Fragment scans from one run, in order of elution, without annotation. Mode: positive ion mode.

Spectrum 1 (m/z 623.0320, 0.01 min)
strong (>30%): 477.9886 540.0054 623.0314
medium (5-30%): 393.9709 413.9811 415.9736 455.9886 475.9949 541.0086 558.0170

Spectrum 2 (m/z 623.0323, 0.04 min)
strong (>30%): 477.9890 540.0067 623.0319
medium (5-30%): 393.9700 413.9783 415.9724 455.9862 475.9937 541.0095 558.0162

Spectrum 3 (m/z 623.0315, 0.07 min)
strong (>30%): 477.9900 540.0060 558.0168 623.0320
medium (5-30%): 393.9720 413.9785 415.9744 455.9872 475.9936 541.0069

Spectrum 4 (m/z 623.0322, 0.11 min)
strong (>30%): 540.0062 623.0319
medium (5-30%): 331.9536 393.9707 413.9771 415.9741 455.9868 475.9944 477.9897 558.0151

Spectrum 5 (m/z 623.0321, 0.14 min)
strong (>30%): 540.0070 623.0318
medium (5-30%): 393.9713 413.9776 415.9728 455.9875 475.9955 477.9894 541.0095 558.0173

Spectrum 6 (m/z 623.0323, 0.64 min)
strong (>30%): 477.9893 540.0048 623.0316
medium (5-30%): 331.9536 393.9702 413.9774 455.9868 475.9954 541.0051 558.0152

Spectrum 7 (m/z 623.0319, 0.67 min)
strong (>30%): 540.0065 623.0327
medium (5-30%): 393.9716 413.9750 415.9738 455.9878 475.9957 477.9893 541.0084 558.0170

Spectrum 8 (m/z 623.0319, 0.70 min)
strong (>30%): 540.0075 623.0323
medium (5-30%): 393.9698 413.9775 415.9749 455.9884 475.9915 477.9903 541.0094 558.0159

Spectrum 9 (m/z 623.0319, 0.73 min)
strong (>30%): 540.0059 623.0321
medium (5-30%): 393.9722 413.9777 415.9727 455.9875 475.9946 477.9894 541.0121 558.0171

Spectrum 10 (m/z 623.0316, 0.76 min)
strong (>30%): 540.0056 623.0315
medium (5-30%): 393.9700 413.9769 415.9737 455.9878 475.9927 477.9886 541.0063 558.0160

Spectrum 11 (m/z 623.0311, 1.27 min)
strong (>30%): 540.0063 623.0322
medium (5-30%): 393.9715 413.9781 415.9725 455.9866 475.9946 477.9885 541.0081 558.0179

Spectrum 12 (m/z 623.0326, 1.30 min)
strong (>30%): 477.9878 540.0059 623.0327
medium (5-30%): 393.9703 413.9769 415.9729 455.9876 475.9944 541.0059 558.0157

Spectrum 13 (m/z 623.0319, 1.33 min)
strong (>30%): 477.9902 540.0067 623.0320
medium (5-30%): 393.9719 413.9744 415.9706 455.9876 475.9944 541.0057 558.0144

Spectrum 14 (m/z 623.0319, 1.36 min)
strong (>30%): 540.0069 623.0316
medium (5-30%): 393.9712 413.9774 415.9748 455.9884 475.9941 477.9884 541.0081 558.0154

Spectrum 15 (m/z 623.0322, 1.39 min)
strong (>30%): 477.9887 540.0064 623.0318
medium (5-30%): 331.9535 393.9705 413.9775 415.9744 455.9899 475.9937 558.0158

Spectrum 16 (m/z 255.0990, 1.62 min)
strong (>30%): 119.0742 131.0737 165.0663
medium (5-30%): 130.0644 132.0559 132.0780 137.0983 148.0631 166.0693 177.0649

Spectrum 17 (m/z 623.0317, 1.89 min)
strong (>30%): 477.9879 540.0066 623.0318
medium (5-30%): 393.9707 413.9770 415.9724 455.9875 475.9937 541.0079 558.0160

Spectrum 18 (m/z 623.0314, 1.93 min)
strong (>30%): 540.0065 623.0322
medium (5-30%): 393.9710 413.9770 415.9732 455.9873 475.9947 477.9883 541.0090 558.0161

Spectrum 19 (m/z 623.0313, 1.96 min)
strong (>30%): 477.9897 540.0062 623.0322
medium (5-30%): 331.9553 393.9698 415.9724 455.9877 475.9934 541.0085 558.0155

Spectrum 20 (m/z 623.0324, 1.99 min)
strong (>30%): 540.0055 623.0320
medium (5-30%): 393.9707 413.9771 415.9724 455.9878 475.9935 477.9903 541.0098 558.0176

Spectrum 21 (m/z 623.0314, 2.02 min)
strong (>30%): 477.9897 540.0065 623.0319
medium (5-30%): 393.9714 413.9778 415.9726 455.9870 475.9944 541.0101 558.0168

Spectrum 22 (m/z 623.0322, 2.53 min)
strong (>30%): 540.0064 623.0326
medium (5-30%): 393.9687 413.9791 415.9729 455.9898 475.9941 477.9896 541.0102 558.0163

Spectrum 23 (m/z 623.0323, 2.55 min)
strong (>30%): 477.9897 540.0065 623.0319
medium (5-30%): 393.9711 413.9774 415.9725 455.9878 475.9945 541.0086 558.0178

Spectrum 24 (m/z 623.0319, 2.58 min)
strong (>30%): 540.0062 623.0317
medium (5-30%): 331.9551 393.9706 413.9782 455.9855 475.9940 477.9904 541.0065 558.0161

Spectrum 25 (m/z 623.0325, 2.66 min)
strong (>30%): 540.0060 623.0317
medium (5-30%): 393.9709 413.9768 415.9719 455.9862 475.9933 477.9905 541.0095 558.0154

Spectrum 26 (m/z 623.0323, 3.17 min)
strong (>30%): 540.0066 623.0318
medium (5-30%): 331.9545 393.9709 415.9735 455.9884 475.9923 477.9906 541.0095 558.0161

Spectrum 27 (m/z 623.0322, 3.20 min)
strong (>30%): 540.0056 623.0312
medium (5-30%): 393.9734 413.9772 415.9734 455.9874 475.9930 477.9899 541.0103 558.0162

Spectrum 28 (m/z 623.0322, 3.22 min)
strong (>30%): 540.0064 623.0316
medium (5-30%): 331.9530 393.9708 413.9762 415.9729 455.9881 475.9932 477.9906 558.0153

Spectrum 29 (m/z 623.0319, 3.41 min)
strong (>30%): 540.0070 623.0322
medium (5-30%): 393.9714 413.9765 415.9763 455.9880 475.9944 477.9887 541.0075 558.0169

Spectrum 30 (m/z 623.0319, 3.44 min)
strong (>30%): 540.0062 623.0323
medium (5-30%): 331.9536 393.9716 415.9732 455.9897 475.9943 477.9898 541.0115 558.0154

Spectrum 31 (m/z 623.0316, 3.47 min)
strong (>30%): 540.0072 623.0336
medium (5-30%): 393.9708 413.9764 415.9708 455.9885 475.9943 477.9908 541.0094 558.0167

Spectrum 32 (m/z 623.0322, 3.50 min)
strong (>30%): 477.9893 540.0053 623.0330
medium (5-30%): 393.9723 413.9769 415.9728 455.9897 475.9954 541.0110 558.0173

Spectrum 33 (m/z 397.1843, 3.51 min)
strong (>30%): 209.0764 395.0973
medium (5-30%): 123.0423 139.0755 229.9876 237.1120 267.1225 334.0739 335.0744 394.0921

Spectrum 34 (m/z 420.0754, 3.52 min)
strong (>30%): 301.0167 315.0329 326.0488 388.0493
medium (5-30%): 302.0217 316.0352 317.0128 327.0453 370.0397 389.0520

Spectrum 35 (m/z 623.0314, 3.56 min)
strong (>30%): 540.0063 623.0321
medium (5-30%): 209.0452 393.9714 413.9784 415.9734 455.9895 475.9937 477.9893 558.0175

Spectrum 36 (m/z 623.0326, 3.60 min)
strong (>30%): 209.0454 540.0062 623.0323
medium (5-30%): 383.0791 393.9739 415.9728 455.9879 475.9942 477.9895 558.0176

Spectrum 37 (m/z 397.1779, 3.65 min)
strong (>30%): 190.0869
medium (5-30%): 120.0809 151.0386 173.0599 191.0905
weak (<5%): 91.0553 162.0930 166.0880 204.0316 231.0685

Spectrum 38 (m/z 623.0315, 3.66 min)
strong (>30%): 477.9900 540.0066 558.0176 623.0332
medium (5-30%): 393.9724 413.9778 415.9748 455.9874 475.9925 541.0060

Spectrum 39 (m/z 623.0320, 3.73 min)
strong (>30%): 540.0073 623.0327
medium (5-30%): 209.0445 393.9731 413.9778 415.9720 455.9881 475.9945 477.9902 558.0187

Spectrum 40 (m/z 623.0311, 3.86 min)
strong (>30%): 540.0065 623.0322
medium (5-30%): 393.9706 413.9774 415.9733 455.9894 475.9933 477.9884 541.0093 558.0181

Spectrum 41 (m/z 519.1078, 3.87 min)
strong (>30%): 209.0454 227.0723
medium (5-30%): 123.0422 255.0674 255.1216 256.0750 270.0894 301.0197 445.0669 501.1540

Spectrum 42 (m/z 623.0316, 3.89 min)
strong (>30%): 540.0056 623.0327
medium (5-30%): 393.9704 413.9783 415.9753 455.9886 475.9936 477.9900 541.0094 558.0159

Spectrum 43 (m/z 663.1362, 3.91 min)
strong (>30%): 195.0295 209.0451 285.0403 435.0702
medium (5-30%): 139.0749 217.0490 219.0297 287.0560 313.0347 463.0689

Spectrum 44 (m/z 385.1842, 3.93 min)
strong (>30%): 321.0764
medium (5-30%): 123.0809 251.0706 269.0443 279.0656 293.0818 307.0615 311.0913 322.0785 339.0866

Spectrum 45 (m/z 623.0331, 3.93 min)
strong (>30%): 540.0067 623.0336
medium (5-30%): 393.9707 413.9785 415.9726 455.9889 475.9918 477.9892 541.0090 558.0162

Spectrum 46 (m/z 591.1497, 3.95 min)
strong (>30%): 209.0450 270.0534 271.0607 363.0869 381.0977 409.0929
medium (5-30%): 311.0925 410.0940 531.1295 559.1258

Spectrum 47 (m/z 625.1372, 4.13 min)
strong (>30%): 622.0293
medium (5-30%): 151.0401 477.9893 540.0076 623.0322
weak (<5%): 303.0336 331.0280 333.0404 541.0090 558.0172

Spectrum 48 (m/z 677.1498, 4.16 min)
strong (>30%): 209.0452
medium (5-30%): 189.0562 210.0484 219.0288 285.0406 313.0364 435.0723 436.0767 449.0870 463.0656

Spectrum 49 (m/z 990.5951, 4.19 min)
strong (>30%): 338.2099 551.3193 636.3696 735.4415 736.4459 820.4919 821.4946 905.5457 990.6001
medium (5-30%): 637.3732

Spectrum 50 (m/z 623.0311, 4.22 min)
strong (>30%): 540.0064 623.0308
medium (5-30%): 393.9734 399.1057 415.9730 455.9883 475.9949 477.9907 541.0084 558.0195

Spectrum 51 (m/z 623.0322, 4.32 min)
strong (>30%): 477.9893 540.0050 623.0331
medium (5-30%): 331.9549 393.9721 415.9742 455.9883 475.9929 541.0063 558.0144

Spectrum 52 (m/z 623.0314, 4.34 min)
strong (>30%): 540.0065 558.0156 623.0316
medium (5-30%): 393.9702 413.9759 415.9725 455.9863 475.9944 477.9906 541.0085

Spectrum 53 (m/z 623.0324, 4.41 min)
strong (>30%): 540.0059 623.0317
medium (5-30%): 393.9707 413.9782 415.9731 455.9893 475.9931 477.9902 541.0068 558.0151

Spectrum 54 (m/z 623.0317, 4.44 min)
strong (>30%): 540.0056 623.0334
medium (5-30%): 331.9541 393.9712 415.9734 455.9869 475.9923 477.9893 541.0121 558.0155

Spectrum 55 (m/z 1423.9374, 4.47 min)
strong (>30%): 1423.9388
weak (<5%): 551.3253 685.1607

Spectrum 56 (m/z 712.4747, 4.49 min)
strong (>30%): 140.0717 211.1451 239.1402 338.2093 434.3493 689.5085
medium (5-30%): 310.2137 551.3196 604.4572 636.3745

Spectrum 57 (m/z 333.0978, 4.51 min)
strong (>30%): 209.0451 272.0675
medium (5-30%): 109.0653 123.0835 151.0393 210.0514 257.0457 258.0502 273.0736 299.0559

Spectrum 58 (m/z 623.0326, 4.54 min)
strong (>30%): 540.0059 623.0328
medium (5-30%): 393.9699 413.9740 415.9746 455.9874 475.9950 477.9886 541.0114 558.0173

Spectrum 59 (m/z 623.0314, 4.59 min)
strong (>30%): 540.0070 623.0323
medium (5-30%): 393.9722 413.9764 415.9730 455.9892 475.9926 477.9896 541.0122 558.0167

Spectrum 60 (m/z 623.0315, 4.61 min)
strong (>30%): 540.0063 623.0326
medium (5-30%): 393.9708 413.9767 415.9720 455.9862 475.9945 477.9907 541.0092 558.0152

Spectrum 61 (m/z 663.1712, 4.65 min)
strong (>30%): 209.0449 287.0919 299.0558
medium (5-30%): 151.0396 210.0486 271.0605 272.0681 288.0955 300.0592 331.0816

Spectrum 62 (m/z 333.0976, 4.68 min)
strong (>30%): 209.0450 257.0458 272.0687 299.0561
medium (5-30%): 229.0507 243.0670 271.0623 273.0723 284.0317 287.0915

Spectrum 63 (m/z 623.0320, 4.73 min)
strong (>30%): 540.0074 623.0324
medium (5-30%): 351.9590 393.9692 413.9781 415.9727 455.9880 475.9929 477.9902 558.0154

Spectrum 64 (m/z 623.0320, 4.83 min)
strong (>30%): 540.0063 623.0319
medium (5-30%): 281.0999 367.1369 393.9713 453.1753 455.9881 475.9922 477.9887 558.0168

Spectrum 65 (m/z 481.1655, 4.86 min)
strong (>30%): 217.0502 361.1085
medium (5-30%): 145.0646 171.0458 218.0548 362.1121
weak (<5%): 189.0523 259.0598 283.0616 363.1142

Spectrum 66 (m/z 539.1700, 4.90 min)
strong (>30%): 387.0879
medium (5-30%): 283.0610 285.0413 285.0749 359.0923 360.0983 361.1080 375.1238 376.1263 388.0901

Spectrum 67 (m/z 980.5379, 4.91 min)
strong (>30%): 334.1767 346.1761 360.1929 445.2441 542.2983 841.4801
medium (5-30%): 335.1803 446.2446 516.2811 912.5145

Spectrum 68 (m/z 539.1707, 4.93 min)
strong (>30%): 387.0874
medium (5-30%): 91.0542 285.0434 285.0748 359.0940 360.1009 361.1060 375.1237 376.1298 388.0894

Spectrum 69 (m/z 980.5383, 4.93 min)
strong (>30%): 320.1617 334.1766 346.1771 360.1939 445.2455 446.2474 841.4854
medium (5-30%): 376.1874 502.2660 638.3894

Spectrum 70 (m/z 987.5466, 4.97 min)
strong (>30%): 334.1765 346.1769 445.2462
medium (5-30%): 199.1091 335.1796 360.1931 516.2814 542.2987 636.3745 841.4813

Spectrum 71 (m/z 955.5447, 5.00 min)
strong (>30%): 286.1770 346.1765 360.1934 445.2461 468.2839 542.2982 638.3873
medium (5-30%): 277.1556 446.2472 841.4778

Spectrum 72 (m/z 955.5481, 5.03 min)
strong (>30%): 263.1402 277.1558 286.1776 346.1761 445.2449 638.3884
medium (5-30%): 320.1609 360.1947 446.2507 841.4827

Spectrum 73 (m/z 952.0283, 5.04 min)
strong (>30%): 263.1395 277.1574 286.1786 346.1772 360.1915 445.2445 542.2995 638.3862
medium (5-30%): 264.1433 446.2484

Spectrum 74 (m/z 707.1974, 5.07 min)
strong (>30%): 272.0695 287.0924 299.0558
medium (5-30%): 123.0420 181.0857 271.0592 273.0717 288.0963 300.0596 331.0840

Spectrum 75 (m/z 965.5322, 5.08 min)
strong (>30%): 320.1617 346.1765 360.1928 445.2458 542.2979 624.3727
medium (5-30%): 321.1645 446.2482 502.2661 841.4835

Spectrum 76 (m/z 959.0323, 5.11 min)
strong (>30%): 300.1911 320.1628 346.1784 360.1920 431.2284 445.2462
medium (5-30%): 397.2485 542.2992 624.3730 841.4722

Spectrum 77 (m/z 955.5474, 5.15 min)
strong (>30%): 300.1929 346.1777 360.1929 445.2455 542.2980 624.3723 841.4825
medium (5-30%): 397.2443 446.2487 482.2980

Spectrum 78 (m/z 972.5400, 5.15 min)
strong (>30%): 320.1614 346.1775 360.1929 445.2453 542.2973 638.3878
medium (5-30%): 397.2455 446.2479 502.2663 841.4821

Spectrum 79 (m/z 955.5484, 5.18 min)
strong (>30%): 300.1923 346.1772 360.1929 445.2453 542.2971 624.3728 841.4824
medium (5-30%): 397.2458 446.2479 482.2974

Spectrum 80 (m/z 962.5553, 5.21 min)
strong (>30%): 300.1927 346.1770 360.1931 445.2450 542.2980 638.3866
medium (5-30%): 199.1086 334.1767 446.2484 841.4814

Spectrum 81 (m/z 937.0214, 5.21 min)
strong (>30%): 263.1397 346.1769 445.2454 624.3718
medium (5-30%): 199.1071 264.1431 360.1935 446.2480 542.2977 841.4816

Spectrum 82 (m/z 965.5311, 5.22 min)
strong (>30%): 300.1931 346.1769 360.1930 445.2458
medium (5-30%): 199.1086 334.1766 446.2458 542.2985 638.3868 841.4807

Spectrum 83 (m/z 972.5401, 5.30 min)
strong (>30%): 334.1768 346.1767 360.1929 445.2451 542.2977 624.3718
medium (5-30%): 397.2459 446.2487 516.2825 841.4800

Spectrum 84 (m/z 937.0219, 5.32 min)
strong (>30%): 277.1559 346.1762 431.2314 445.2477
medium (5-30%): 278.1583 332.1602 360.1901 397.2391 542.2957 624.3700

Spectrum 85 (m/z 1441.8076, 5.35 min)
strong (>30%): 445.2462 841.4839 1082.6251
medium (5-30%): 346.1767 397.2469 446.2472 638.3846 756.4314 912.5156 1083.6257

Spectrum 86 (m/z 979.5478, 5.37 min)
strong (>30%): 334.1776 346.1779 360.1927 445.2457 542.2980
medium (5-30%): 397.2455 446.2472 459.2604 516.2838 638.3896

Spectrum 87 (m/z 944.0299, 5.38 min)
strong (>30%): 277.1559 346.1775 445.2460
medium (5-30%): 278.1588 360.1933 397.2466 446.2487 542.2982 624.3721 841.4811

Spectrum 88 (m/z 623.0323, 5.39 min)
strong (>30%): 540.0055 623.0323
medium (5-30%): 393.9711 413.9778 415.9752 455.9890 475.9927 477.9883 541.0076 558.0181

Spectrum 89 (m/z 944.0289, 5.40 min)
strong (>30%): 277.1557 346.1771 445.2454
medium (5-30%): 199.1084 278.1589 360.1924 446.2484 542.2978 624.3720 841.4818

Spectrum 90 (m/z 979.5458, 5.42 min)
strong (>30%): 334.1773 346.1768 360.1920 445.2467
medium (5-30%): 199.1066 261.1224 335.1796 397.2491 446.2506 556.3098

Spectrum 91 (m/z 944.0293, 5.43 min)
strong (>30%): 277.1555 346.1754 445.2455 624.3727
medium (5-30%): 199.1090 360.1927 397.2466 446.2480 542.2984 841.4784

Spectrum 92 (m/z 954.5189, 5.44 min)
strong (>30%): 277.1557 346.1768 445.2452
medium (5-30%): 199.1081 278.1589 360.1927 446.2486 542.2985 638.3868 639.3912

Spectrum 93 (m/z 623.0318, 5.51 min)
strong (>30%): 477.9890 540.0054 623.0317
medium (5-30%): 393.9726 413.9790 415.9714 455.9884 475.9929 541.0074 558.0131

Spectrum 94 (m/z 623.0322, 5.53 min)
strong (>30%): 540.0076 623.0317
medium (5-30%): 331.9538 393.9706 413.9739 415.9715 455.9888 475.9930 477.9892 558.0196

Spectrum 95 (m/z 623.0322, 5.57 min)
strong (>30%): 540.0057 623.0321
medium (5-30%): 393.9693 413.9754 415.9721 455.9878 475.9938 477.9887 541.0091 558.0165

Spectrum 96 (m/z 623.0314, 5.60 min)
strong (>30%): 540.0062 623.0318
medium (5-30%): 351.9579 393.9697 413.9784 455.9891 475.9926 477.9870 541.0107 558.0158

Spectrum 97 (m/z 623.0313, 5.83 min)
strong (>30%): 477.9890 540.0054 623.0326
medium (5-30%): 331.9554 393.9708 413.9778 415.9720 455.9872 475.9978 558.0160

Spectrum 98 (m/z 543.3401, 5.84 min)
strong (>30%): 407.2417 543.3401
medium (5-30%): 123.0425 149.0741 181.0833 237.1097 334.2742 408.2450 411.3061 523.3555

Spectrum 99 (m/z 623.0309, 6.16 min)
strong (>30%): 540.0052 623.0325
medium (5-30%): 393.9713 413.9767 415.9722 455.9853 475.9921 477.9890 558.0187 620.3776

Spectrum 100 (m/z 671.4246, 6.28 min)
strong (>30%): 360.2159 407.2419 671.4238
medium (5-30%): 123.0417 181.0851 237.1120 329.1570 361.2196 408.2443 450.2700

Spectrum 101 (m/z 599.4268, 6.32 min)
strong (>30%): 230.1187 232.1334 276.1239 294.1350 302.1030 304.1192 322.1292 546.3036
medium (5-30%): 169.0502 378.1897

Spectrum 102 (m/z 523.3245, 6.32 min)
strong (>30%): 521.3095
medium (5-30%): 465.2470 523.3196
weak (<5%): 123.0422 123.0825 466.2499

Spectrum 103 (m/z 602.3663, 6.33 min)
strong (>30%): 602.3666
medium (5-30%): 546.3034
weak (<5%): 123.0426 209.0798 251.1076 279.1028 329.1576 353.1758 547.3081 548.3163

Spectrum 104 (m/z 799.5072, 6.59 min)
strong (>30%): 799.5085
medium (5-30%): 279.1571 407.2427 488.2968 489.3019 663.4083 664.4116
weak (<5%): 123.0423 184.0722 408.2466

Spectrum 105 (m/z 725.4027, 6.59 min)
strong (>30%): 209.0449
medium (5-30%): 123.0417 165.0893 195.1012 210.0499 237.1100 279.1580 280.1650 375.3059 407.2449

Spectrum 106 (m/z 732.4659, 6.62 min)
strong (>30%): 732.4658
medium (5-30%): 730.4509
weak (<5%): 602.3276 674.3794 676.4023 677.4070 678.4140

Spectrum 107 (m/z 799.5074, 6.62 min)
strong (>30%): 407.2419 488.2989 799.5074
medium (5-30%): 408.2440 489.3010 663.4069 664.4116
weak (<5%): 137.0581 151.0743 184.0741

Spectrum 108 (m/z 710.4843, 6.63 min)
strong (>30%): 284.1292 286.1446 302.1399 330.1347 348.1454 376.1402 386.1967 394.1510 404.2073
medium (5-30%): 358.1297

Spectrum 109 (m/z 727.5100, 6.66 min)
strong (>30%): 284.1287 302.1397 330.1353 348.1448 358.2005 376.1397 386.1972 394.1516 674.3887 676.4011

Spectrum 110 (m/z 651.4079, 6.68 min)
strong (>30%): 649.3925 651.4074
medium (5-30%): 595.3455
weak (<5%): 123.0423 223.0959 279.1574 521.2734 593.3293 594.3295 596.3494

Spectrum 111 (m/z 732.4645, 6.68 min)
strong (>30%): 730.4493 732.4642
medium (5-30%): 674.3851 676.4023
weak (<5%): 123.0422 209.0804 223.0928 279.1575 675.3926 677.4068

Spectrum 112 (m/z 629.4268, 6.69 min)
strong (>30%): 203.0710 221.0814 277.1442 305.1389 379.2112
medium (5-30%): 123.0422 161.0606 175.0764 249.1504 329.1605

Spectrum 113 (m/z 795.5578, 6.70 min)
strong (>30%): 123.0420 184.0742 261.2222 329.1558 335.2595 337.2757 341.1588 477.3201 577.3482
medium (5-30%): 197.0788

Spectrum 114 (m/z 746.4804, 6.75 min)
strong (>30%): 744.4663 746.4808
medium (5-30%): 690.4177
weak (<5%): 123.0421 453.1912 688.4059 689.4057 691.4227

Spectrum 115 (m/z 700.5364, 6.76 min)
strong (>30%): 276.2686 307.0806 311.1465 313.1633
medium (5-30%): 181.0838 277.2727 279.0861 309.1319 309.1667 381.1540

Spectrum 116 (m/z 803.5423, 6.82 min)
strong (>30%): 123.0416 194.1201 222.1132 240.1274 255.1202 572.3921
medium (5-30%): 137.0561 181.0855 195.1017 209.0783

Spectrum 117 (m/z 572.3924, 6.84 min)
strong (>30%): 123.0414 572.3952
medium (5-30%): 195.1010 197.0804 209.0773 237.1084 248.1312 266.1372 460.2684 512.3689

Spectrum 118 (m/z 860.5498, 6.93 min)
strong (>30%): 860.5490
medium (5-30%): 858.5337
weak (<5%): 804.4852 805.4869

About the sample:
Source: Cladorrhinum flexuosum
Mass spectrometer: impact HD
Preparation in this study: Fungi grown on Cheerios-based solid medium, extracted, and analysed by LC-MS/MS on a Bruker impact HD QTOF.
Material: fungal culture extract
Medium: Cheerios-based medium
Project: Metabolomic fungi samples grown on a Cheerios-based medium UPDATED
